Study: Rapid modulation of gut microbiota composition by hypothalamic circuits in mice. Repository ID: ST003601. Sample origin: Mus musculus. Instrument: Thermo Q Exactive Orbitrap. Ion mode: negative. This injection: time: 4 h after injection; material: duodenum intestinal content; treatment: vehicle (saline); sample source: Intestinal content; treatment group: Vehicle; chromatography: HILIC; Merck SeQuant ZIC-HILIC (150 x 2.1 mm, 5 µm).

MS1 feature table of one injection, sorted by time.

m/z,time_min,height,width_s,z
68.9958,7.17,6.7e5,16,-
85.0300,7.17,6.2e5,45,-
409.2361,7.17,2.4e5,32,-
182.9976,7.17,2.1e5,36,-
194.9976,7.17,1.6e5,10,-
171.0786,7.17,9.3e4,36,-
433.2362,7.17,8.7e4,36,-
112.0134,7.17,8.1e4,36,-
292.0308,7.17,7.6e4,36,-
91.0015,7.22,8.0e5,23,-
134.8662,7.22,5.7e5,13,-
71.0139,7.22,4.8e5,26,-
297.0462,7.22,4.4e5,39,-
328.2241,7.22,3.5e5,10,-
230.9984,7.22,2.2e5,59,-
337.0412,7.22,2.2e5,13,-
83.0142,7.22,1.7e5,23,-
437.2673,7.22,1.6e5,32,-
263.0404,7.22,1.4e5,16,-
124.9562,7.22,1.4e5,55,-
162.9836,7.22,1.2e5,49,-
435.2519,7.22,6.3e4,23,-
94.0054,7.22,5.9e4,55,-
117.0571,7.22,5.7e4,36,-
84.9436,7.22,5.1e4,59,-
150.9926,7.22,5.0e4,33,-
114.9911,7.22,4.4e4,33,-
168.0675,7.22,3.7e4,26,-
73.9707,7.22,2.7e4,16,-
146.0293,7.28,5.9e5,62,-
221.0306,7.28,5.4e5,10,-
176.8182,7.28,4.3e5,20,-
834.5287,7.28,3.9e5,13,-
182.9828,7.28,2.8e5,33,-
399.2754,7.28,2.7e5,20,-
168.0149,7.28,2.5e5,20,-
160.0448,7.28,2.1e5,39,-
66.0097,7.28,2.1e5,65,-
223.0464,7.28,1.9e5,16,-
83.0255,7.28,1.8e5,16,-
145.0517,7.28,1.8e5,13,-
182.9810,7.28,1.8e5,62,-
279.2328,7.28,1.6e5,59,-
418.0271,7.28,1.3e5,13,-
150.0363,7.28,9.7e4,62,-
327.2332,7.28,9.4e4,55,-
82.9465,7.28,8.3e4,52,-
138.0320,7.28,7.9e4,55,-
375.2755,7.28,7.3e4,26,-
72.9932,7.28,7.2e4,62,-
103.0410,7.28,6.9e4,33,-
325.2384,7.28,6.9e4,33,-
133.0073,7.28,6.2e4,23,-
293.1759,7.28,5.6e4,16,-
196.0550,7.28,5.2e4,13,-
148.0250,7.28,3.5e4,23,-
222.7653,7.33,6.1e5,13,-
254.9333,7.33,4.9e5,13,-
252.9353,7.33,4.7e5,13,-
224.7633,7.33,4.3e5,13,-
147.0310,7.33,2.8e5,42,-
187.0385,7.33,2.6e5,13,-
289.6164,7.33,2.6e5,16,-
220.7673,7.33,2.4e5,13,-
133.0101,7.33,2.0e5,20,-
592.3632,7.33,1.6e5,10,2
127.0162,7.33,9.6e4,62,-
226.7614,7.33,7.4e4,13,-
102.0206,7.33,4.6e4,23,-
126.9236,7.39,6.5e5,13,-
124.9256,7.39,6.3e5,13,-
303.0501,7.39,5.0e5,13,-
782.3680,7.39,2.1e5,13,-
428.0134,7.39,2.1e5,13,-
430.0110,7.39,2.0e5,13,-
249.0074,7.39,1.8e5,20,-
305.0465,7.39,1.8e5,13,-
177.0414,7.39,1.2e5,55,-
258.9820,7.39,9.3e4,13,-
260.9800,7.39,8.7e4,13,-
182.9233,7.39,5.1e4,36,-
227.0231,7.39,4.0e4,13,-
194.0830,7.39,3.7e4,33,-
90.9867,7.39,3.5e4,36,-
277.1555,7.44,4.7e5,10,-
135.0326,7.44,3.8e5,33,-
152.9875,7.44,3.5e5,16,-
488.1013,7.44,2.7e5,10,-
302.0066,7.44,2.1e5,10,-
425.2769,7.44,2.1e5,13,-
178.9781,7.44,1.9e5,52,-
130.9312,7.44,1.4e5,59,-
165.0427,7.44,9.0e4,65,-
140.0365,7.44,8.0e4,65,-
126.0209,7.44,6.4e4,49,-
162.8951,7.44,4.9e4,29,-
163.0623,7.44,4.3e4,23,-
110.0009,7.44,4.2e4,33,-
123.0214,7.44,2.8e4,16,-
266.0879,7.50,8.4e5,13,1
